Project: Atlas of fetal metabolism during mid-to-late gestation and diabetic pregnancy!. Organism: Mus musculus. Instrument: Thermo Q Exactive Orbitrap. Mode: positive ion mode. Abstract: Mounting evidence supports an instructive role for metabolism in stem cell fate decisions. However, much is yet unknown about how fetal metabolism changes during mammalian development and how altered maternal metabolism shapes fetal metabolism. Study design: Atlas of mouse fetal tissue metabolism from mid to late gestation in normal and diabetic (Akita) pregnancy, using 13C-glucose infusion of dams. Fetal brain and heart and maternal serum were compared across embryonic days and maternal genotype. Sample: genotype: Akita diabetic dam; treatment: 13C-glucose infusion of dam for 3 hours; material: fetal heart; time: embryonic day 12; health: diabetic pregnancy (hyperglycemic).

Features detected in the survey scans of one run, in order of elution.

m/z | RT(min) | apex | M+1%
112.0756 | 19.35 | 4.9e3 | -
198.0064 | 19.40 | 7.5e3 | -
798.5899 | 19.40 | 5.3e3 | -
118.1003 | 19.46 | 5.1e3 | -
376.7862 | 19.52 | 6.3e4 | -
212.1297 | 19.52 | 4.0e4 | -
660.6797 | 19.52 | 2.4e4 | -
538.7423 | 19.52 | 2.0e4 | -
640.6966 | 19.52 | 1.4e4 | -
420.7503 | 19.52 | 1.4e4 | -
478.7406 | 19.52 | 1.3e4 | -
576.6975 | 19.52 | 9.2e3 | -
370.7523 | 19.52 | 9.1e3 | -
416.7408 | 19.52 | 5.6e3 | -
421.3202 | 19.52 | 4.8e3 | -
438.7864 | 19.58 | 3.2e4 | -
476.7422 | 19.58 | 2.8e4 | -
638.6976 | 19.58 | 2.4e4 | -
378.7841 | 19.58 | 2.3e4 | -
336.8091 | 19.58 | 1.8e4 | -
662.6782 | 19.58 | 1.2e4 | -
414.7429 | 19.58 | 1.1e4 | -
418.7544 | 19.58 | 1.1e4 | -
676.6522 | 19.58 | 9.4e3 | -
540.7403 | 19.58 | 9.1e3 | -
234.8645 | 19.58 | 8.1e3 | -
738.6515 | 19.58 | 8.0e3 | -
372.7773 | 19.58 | 7.9e3 | -
253.0510 | 19.58 | 7.0e3 | -
139.0750 | 19.58 | 6.3e3 | -
201.1230 | 19.58 | 6.2e3 | -
239.1480 | 19.58 | 5.9e3 | -
199.8927 | 19.58 | 5.8e3 | -
860.5913 | 19.58 | 5.6e3 | -
212.1252 | 19.63 | 3.3e4 | -
254.8641 | 19.63 | 2.6e4 | -
332.7874 | 19.63 | 1.3e4 | -
454.7238 | 19.63 | 7.3e3 | -
376.8013 | 19.63 | 6.7e3 | -
125.0959 | 19.63 | 5.7e3 | -
206.1019 | 19.63 | 5.4e3 | -
118.0818 | 19.63 | 4.2e3 | -
212.0618 | 19.69 | 4.0e4 | -
212.8512 | 19.69 | 1.3e4 | -
402.7807 | 19.69 | 8.0e3 | -
387.9617 | 19.69 | 7.6e3 | -
256.8607 | 19.69 | 6.0e3 | -
228.8847 | 19.69 | 6.0e3 | -
250.8065 | 19.69 | 5.9e3 | -
259.1286 | 19.69 | 5.3e3 | -
442.7728 | 19.69 | 5.0e3 | -
99.0554 | 19.69 | 4.9e3 | -
156.9802 | 19.69 | 4.9e3 | -
274.8249 | 19.69 | 4.3e3 | -
118.0724 | 19.69 | 4.3e3 | -
172.9189 | 19.75 | 2.9e4 | -
250.8424 | 19.75 | 2.6e4 | -
320.8355 | 19.75 | 1.7e4 | -
216.9086 | 19.75 | 1.4e4 | -
438.7497 | 19.75 | 8.7e3 | -
212.0678 | 19.75 | 8.4e3 | -
290.8309 | 19.75 | 8.0e3 | -
260.8978 | 19.75 | 7.4e3 | -
422.7752 | 19.75 | 6.7e3 | -
198.8979 | 19.75 | 6.4e3 | -
330.2008 | 19.75 | 5.1e3 | -
238.8903 | 19.80 | 2.9e4 | -
194.8763 | 19.80 | 2.8e4 | -
316.8140 | 19.80 | 1.6e4 | -
152.9197 | 19.80 | 1.4e4 | -
274.8574 | 19.80 | 1.1e4 | -
356.8036 | 19.80 | 9.6e3 | -
332.8407 | 19.80 | 9.4e3 | -
371.9878 | 19.80 | 9.1e3 | -
360.8274 | 19.80 | 8.4e3 | -
235.9023 | 19.80 | 6.5e3 | -
188.1640 | 19.80 | 4.0e3 | -
218.8905 | 19.86 | 1.6e4 | -
174.8955 | 19.86 | 1.5e4 | -
157.9791 | 19.86 | 9.3e3 | -
250.8961 | 19.86 | 8.7e3 | -
282.8796 | 19.86 | 8.5e3 | -
304.8615 | 19.86 | 7.6e3 | -
574.8024 | 19.86 | 6.2e3 | -
218.0415 | 19.86 | 5.5e3 | -
234.8690 | 19.92 | 3.0e4 | -
300.8401 | 19.92 | 2.1e4 | -
196.8775 | 19.92 | 1.7e4 | -
137.9798 | 19.92 | 1.6e4 | -
258.8833 | 19.92 | 1.1e4 | -
212.9111 | 19.92 | 9.8e3 | -
244.9242 | 19.92 | 9.7e3 | -
316.8673 | 19.92 | 8.8e3 | -
516.8410 | 19.92 | 8.5e3 | -
112.9312 | 19.92 | 7.6e3 | -
394.8438 | 19.92 | 7.4e3 | -
412.8470 | 19.92 | 7.4e3 | -
225.1223 | 19.92 | 4.5e3 | -
209.0682 | 19.98 | 5.9e4 | -
156.9450 | 19.98 | 3.7e4 | -
153.9573 | 19.98 | 2.0e4 | -
234.9219 | 19.98 | 1.5e4 | -
211.9565 | 19.98 | 1.3e4 | -
200.9348 | 19.98 | 1.2e4 | -
235.9561 | 19.98 | 9.7e3 | -
312.0243 | 19.98 | 8.1e3 | -
356.0140 | 19.98 | 8.1e3 | -
112.9798 | 19.98 | 7.4e3 | -
152.9233 | 19.98 | 7.0e3 | -
212.9403 | 19.98 | 6.7e3 | -
406.8014 | 19.98 | 5.3e3 | -
211.0664 | 19.98 | 4.7e3 | -
272.0318 | 20.04 | 2.9e4 | -
178.9024 | 20.04 | 2.8e4 | -
212.1778 | 20.04 | 2.8e4 | -
222.9164 | 20.04 | 2.3e4 | -
202.9173 | 20.04 | 2.3e4 | -
180.9035 | 20.04 | 2.1e4 | -
158.9215 | 20.04 | 1.9e4 | -
142.0261 | 20.04 | 1.8e4 | -
219.9287 | 20.04 | 1.7e4 | -
136.9459 | 20.04 | 1.4e4 | -
312.8909 | 20.04 | 1.3e4 | -
228.0059 | 20.04 | 1.2e4 | -
266.9060 | 20.04 | 1.2e4 | -
289.9329 | 20.04 | 1.1e4 | -
500.8678 | 20.04 | 9.4e3 | -
196.9374 | 20.04 | 9.1e3 | -
356.8882 | 20.04 | 9.1e3 | -
228.9094 | 20.04 | 7.5e3 | -
182.9485 | 20.04 | 7.3e3 | -
290.9089 | 20.04 | 6.3e3 | -
296.8838 | 20.04 | 6.1e3 | -
290.9169 | 20.04 | 5.9e3 | -
218.8950 | 20.09 | 4.1e4 | -
250.8906 | 20.09 | 1.9e4 | -
284.8662 | 20.09 | 1.7e4 | -
242.9094 | 20.09 | 1.2e4 | -
312.8985 | 20.09 | 8.8e3 | -
278.9114 | 20.09 | 8.1e3 | -
300.8937 | 20.09 | 6.5e3 | -
322.9016 | 20.09 | 5.9e3 | -
377.9955 | 20.09 | 5.2e3 | -
216.9238 | 20.09 | 5.2e3 | -
201.1479 | 20.09 | 4.6e3 | -
137.0246 | 20.09 | 4.4e3 | -
308.8837 | 20.15 | 7.6e3 | -
334.8726 | 20.15 | 6.1e3 | -
202.8852 | 20.15 | 4.8e3 | -
212.1027 | 20.21 | 3.2e4 | -
378.8712 | 20.21 | 9.4e3 | -
212.3418 | 20.21 | 5.8e3 | -
116.1070 | 20.21 | 4.6e3 | -
189.1225 | 20.27 | 5.2e3 | -
213.1842 | 20.27 | 4.0e3 | -
239.1481 | 20.39 | 5.7e3 | -
208.1541 | 20.39 | 5.6e3 | -
384.2192 | 20.39 | 5.2e3 | -
125.0960 | 20.39 | 4.8e3 | -
168.9456 | 20.44 | 6.7e4 | -
292.9069 | 20.44 | 7.0e3 | -
216.1225 | 20.44 | 6.0e3 | -
226.9036 | 20.44 | 4.6e3 | -
128.9533 | 20.50 | 1.2e5 | -
212.0718 | 20.50 | 1.9e4 | -
180.9635 | 20.50 | 1.6e4 | -
212.1110 | 20.50 | 1.5e4 | -
163.0324 | 20.50 | 1.4e4 | -
175.1184 | 20.50 | 6.7e3 | -
144.0426 | 20.50 | 6.7e3 | -
188.9410 | 20.50 | 6.3e3 | -
318.8992 | 20.50 | 5.6e3 | -
154.0858 | 20.50 | 4.7e3 | -
206.1384 | 20.50 | 4.4e3 | -
187.9445 | 20.50 | 4.1e3 | -
212.1049 | 20.56 | 4.4e4 | -
206.9429 | 20.56 | 2.2e4 | -
212.1381 | 20.56 | 1.7e4 | -
212.1186 | 20.56 | 1.1e4 | -
321.9112 | 20.56 | 6.7e3 | -
223.9535 | 20.56 | 6.5e3 | -
94.0654 | 20.56 | 4.6e3 | -
138.0546 | 20.56 | 3.9e3 | -
212.1753 | 20.61 | 3.5e4 | -
228.9502 | 20.61 | 2.0e4 | -
250.9323 | 20.61 | 1.4e4 | -
186.9112 | 20.61 | 7.0e3 | -
331.0010 | 20.61 | 4.2e3 | -
284.9193 | 20.67 | 6.9e3 | -
150.0262 | 20.67 | 4.4e3 | -
142.9477 | 20.73 | 4.3e4 | -
147.1124 | 20.73 | 4.7e3 | -
212.0592 | 20.79 | 4.8e4 | -
198.1484 | 20.79 | 5.1e3 | -
343.8936 | 20.79 | 5.0e3 | -
296.9250 | 20.84 | 2.9e4 | -
212.1144 | 20.84 | 1.7e4 | -
484.8934 | 20.84 | 1.1e4 | -
280.9104 | 20.84 | 8.6e3 | -
106.9716 | 20.84 | 7.4e3 | -
